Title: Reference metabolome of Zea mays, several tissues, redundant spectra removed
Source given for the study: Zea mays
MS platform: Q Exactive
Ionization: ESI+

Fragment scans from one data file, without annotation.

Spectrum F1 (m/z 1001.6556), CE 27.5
        m/e  norm. int.
    71.0729          27
    86.0963         353
    98.9840          27
   104.1069          40
   124.9997         232
   184.0732         999
   185.0764          11
   504.3431          17
   522.3551         196
   523.3619          16

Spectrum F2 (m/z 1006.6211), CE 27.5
        m/e  norm. int.
   162.0547         240
   283.1323         345
   301.1424         142
   309.1114         250
   407.2321         130
   425.2431         152
   491.2911         250
   517.2697         161
   943.6244         235
  1006.6203         999

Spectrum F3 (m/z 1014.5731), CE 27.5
        m/e  norm. int.
    98.9750         242
   116.9857         381
   134.9963         496
   137.0595         350
   153.0068         128
   226.1110         134
   235.0271         306
   244.1216         126
   253.0378         973
   404.1736         999

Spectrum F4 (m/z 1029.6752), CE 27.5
        m/e  norm. int.
   231.0899         186
   247.0849         105
   259.1211         168
   269.1054         431
   287.1160         335
   333.1726         151
   351.1835         444
   369.1939         685
   387.2045         761
   699.4341         999

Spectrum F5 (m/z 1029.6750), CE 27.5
        m/e  norm. int.
   231.0900         162
   257.1055         133
   259.1212         193
   269.1055         307
   287.1161         240
   351.1840         192
   369.1938         486
   387.2047         999
   410.2205          79
   699.4345         870

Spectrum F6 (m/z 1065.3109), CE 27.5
        m/e  norm. int.
   381.0788         999
   382.0808          18

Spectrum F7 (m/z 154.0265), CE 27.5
        m/e  norm. int.
    62.6011         736
    69.4891         662
    69.6805         841
    71.1297         787
   114.4050         724
   154.0248         999

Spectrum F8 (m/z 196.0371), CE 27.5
        m/e  norm. int.
    85.9143          81
   108.0443         228
   168.1015         999

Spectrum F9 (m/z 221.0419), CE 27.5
        m/e  norm. int.
    61.1901          46
    70.2617          59
    77.4593          53
    92.6278          53
    93.1332          46
   104.1067         999
   108.5692          50
   221.0426          65

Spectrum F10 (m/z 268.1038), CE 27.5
        m/e  norm. int.
   136.0616         999
   268.1035          36

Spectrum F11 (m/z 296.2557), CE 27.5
        m/e  norm. int.
    79.0538          20
    81.0697          19
    82.0732          12
    91.0541          13
    92.1087          13
    93.0696          12
   107.0853          14
   121.0474          12
   149.0234          13
   296.2554         999

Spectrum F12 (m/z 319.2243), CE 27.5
        m/e  norm. int.
    57.0702          18
    76.0417          18
    95.0849          18
   319.2236         999
